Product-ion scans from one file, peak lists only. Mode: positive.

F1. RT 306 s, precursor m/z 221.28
strong (>30%): 203.05 174.95 199.98
medium (5-30%): 202.02 175.99 103.91 203.94 176.95 174.03 191.97 89.87 177.93 212.11 200.56 211.51 210.90
weak (<5%): 116.90 120.03 128.98 133.84 204.96 132.87

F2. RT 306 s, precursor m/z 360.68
strong (>30%): 244.99
medium (5-30%): 246.04 342.11 343.06 324.86 213.91 338.40 351.39 229.13 270.92
weak (<5%): 322.85 217.04 212.96 341.05 243.03 323.80 352.34 319.88 128.89 132.00 269.80 318.92

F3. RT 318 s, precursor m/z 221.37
strong (>30%): 202.99 175.00 202.05
medium (5-30%): 200.16 175.99 203.99 177.01 212.13 103.92 211.07 209.82 132.85 178.01 205.04 191.89 211.60 129.10 116.97 193.18 163.03
weak (<5%): 173.86 208.86

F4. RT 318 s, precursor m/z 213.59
strong (>30%): 194.97
medium (5-30%): 195.98 191.90 151.93 184.95 166.99 116.03 203.99 197.02
weak (<5%): 167.95 122.97 203.45 69.80 83.89 184.01 189.96 168.95 155.04 192.53

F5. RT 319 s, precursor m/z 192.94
strong (>30%): 182.97 183.67 173.90 161.93
medium (5-30%): 174.87 162.67 146.90 165.03 169.88 163.94
weak (<5%): 151.83 122.95 184.68 166.13 145.98 147.91 176.06 150.01

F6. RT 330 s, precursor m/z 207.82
strong (>30%): 189.93 188.95
medium (5-30%): 179.05 190.96 198.05 161.92 198.71 197.37 195.31 162.86 136.98 177.34 196.13
weak (<5%): 164.03 180.08 200.89 122.86 164.95 166.07 160.94 199.56 186.35

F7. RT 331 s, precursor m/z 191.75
strong (>30%): 172.94 173.91 182.97
medium (5-30%): 161.94 149.88 61.91 181.94 145.03 122.78 174.87 160.96
weak (<5%): 179.26 163.97 145.91 151.93 146.84 154.82 170.17 94.87 162.99

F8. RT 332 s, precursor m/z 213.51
strong (>30%): 195.00 191.92
medium (5-30%): 195.98 151.91 184.01 167.02 184.99 203.86 194.08 115.97 166.01
weak (<5%): 69.91 197.14 169.94 167.98 83.91 185.83 182.88 155.08 153.11

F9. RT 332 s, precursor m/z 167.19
strong (>30%): 137.93 139.06 139.97 148.99 83.93
medium (5-30%): 151.06 81.98 158.25 141.11 125.94 133.84 150.02 95.90 141.92 124.26 85.09 111.80 123.07 83.00 123.71 120.05
weak (<5%): 56.86

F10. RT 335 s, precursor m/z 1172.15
strong (>30%): 1051.40 1052.42 1053.45 1152.44
medium (5-30%): 1153.49 1152.99 1132.57 1025.38 1096.92 1054.44 1136.35 1137.87 1094.78 1080.59 1135.50 1162.22 1145.51 1113.59 1093.04 1155.04 1007.14 1151.05

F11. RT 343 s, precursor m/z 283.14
strong (>30%): 191.98 273.08
medium (5-30%): 192.70 273.93 265.14
weak (<5%): 264.10 247.21 149.99

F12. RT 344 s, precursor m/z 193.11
strong (>30%): 182.91 183.67 161.94 173.92
medium (5-30%): 162.59 174.90 146.89
weak (<5%): 164.91 163.90 169.93 147.80 152.95 166.06 122.95

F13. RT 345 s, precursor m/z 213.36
strong (>30%): 192.05 194.94
medium (5-30%): 194.03 184.08 195.99 151.95 165.97 185.08 166.99 197.00 203.58
weak (<5%): 192.60 168.01 116.04 69.84 200.63 204.30 203.03 201.30 109.87 155.09 168.98

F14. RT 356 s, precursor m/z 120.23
strong (>30%): 101.88 73.87
medium (5-30%): 72.88 71.88
weak (<5%): 58.86 92.87

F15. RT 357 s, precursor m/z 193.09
strong (>30%): 183.00 173.88 183.77 162.03
medium (5-30%): 174.87 162.77 169.94 146.91 166.02 122.98 151.85
weak (<5%): 175.97 163.81 164.85 148.94 149.99 184.72 180.65 146.08 119.97

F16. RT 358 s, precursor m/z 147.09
strong (>30%): 137.88 125.70
medium (5-30%): 116.96 117.92 120.04 80.83 138.51 130.06 101.90 132.96 90.97 129.35 134.31 105.08 115.27
weak (<5%): 118.83 108.01 103.04

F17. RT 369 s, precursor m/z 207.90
strong (>30%): 189.94 189.02
medium (5-30%): 191.11 198.20 187.06 179.02 161.95 166.06 163.02 136.91
weak (<5%): 186.38 195.75 139.90 184.65 180.07 178.14 164.81 199.00 120.91 146.92 163.99 122.87

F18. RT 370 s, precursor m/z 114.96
strong (>30%): 69.89 85.85 96.88
medium (5-30%): 86.97 95.87 102.29 78.90 103.17
weak (<5%): 93.43 97.91 68.91 67.81

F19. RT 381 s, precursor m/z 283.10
strong (>30%): 192.06 273.17 192.84
medium (5-30%): 274.12 265.11
weak (<5%): 264.04 149.97 247.22

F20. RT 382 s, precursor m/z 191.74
strong (>30%): 173.00 173.90 182.93 161.96
medium (5-30%): 61.90 149.81 160.84 179.18 144.96 174.88
weak (<5%): 181.99 145.90 151.93 146.98 122.80 154.93 167.82 155.75 169.85 171.09 163.93

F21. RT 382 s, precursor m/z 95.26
strong (>30%): 83.01 82.37
medium (5-30%): 73.38 73.89 71.87
weak (<5%): 74.40

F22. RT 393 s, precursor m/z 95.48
strong (>30%): 82.71 83.33
medium (5-30%): 74.04 71.90
weak (<5%): 91.74

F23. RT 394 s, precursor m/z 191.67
strong (>30%): 172.98 182.99 173.90 161.94
medium (5-30%): 61.84 149.83 179.34 182.03 144.90 174.97
weak (<5%): 160.92 170.73 146.83 145.90 122.69 155.01 117.89 183.55 178.79 163.87 169.89

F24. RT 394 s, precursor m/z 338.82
strong (>30%): 321.23 303.25
medium (5-30%): 322.23 304.21 226.20 268.18 254.18 240.17 212.11
weak (<5%): 282.27 198.18 156.10 177.05 292.10 170.16 184.08 135.03 320.11 163.01 191.09 148.96 141.98

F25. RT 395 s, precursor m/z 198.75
strong (>30%): 179.93 180.92
medium (5-30%): 162.91 153.99 137.90 170.09 154.98
weak (<5%): 152.99 181.94 144.85 151.96 156.06

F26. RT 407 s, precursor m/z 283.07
strong (>30%): 191.97 192.71 272.96
medium (5-30%): 273.75 265.10
weak (<5%): 247.12 149.94 264.12

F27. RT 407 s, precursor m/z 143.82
strong (>30%): 131.22 122.37
medium (5-30%): 96.90 134.49 133.85 131.90 122.98 124.91
weak (<5%): 97.93 100.89 125.93 83.85 101.84 135.08

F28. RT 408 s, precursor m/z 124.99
strong (>30%): 96.95 107.12 82.80 84.01
medium (5-30%): 97.98 108.05 81.01 58.10 84.87 92.80
weak (<5%): 68.69 56.95

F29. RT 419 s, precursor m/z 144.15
strong (>30%): 131.29 132.01 122.39 134.45 96.90
medium (5-30%): 133.94 122.98 100.87 125.88 97.88 124.95 83.99 134.99
weak (<5%): 123.52 101.84 127.88

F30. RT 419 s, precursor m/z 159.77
strong (>30%): 114.94 112.94 98.75
medium (5-30%): 131.91 69.93 141.03 147.44 156.28 113.89 141.93 130.86 146.85 149.97 115.90 150.62 116.92 94.82 117.87 103.05 149.34
weak (<5%): 100.02 111.94

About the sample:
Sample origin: Streptomyces coelicolor
MS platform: LTQ FT
Preparation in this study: nanoDESI-MS directly from colonies on agar; polar and non-polar extraction solvents; LTQ FT instrument.
Time: day 2
Method: nanoDESI-MS polar
Material: colony on agar
Treatment: HYM signaling metabolite
Study: Streptomyces coelicolor vs. bacterial signaling molecules
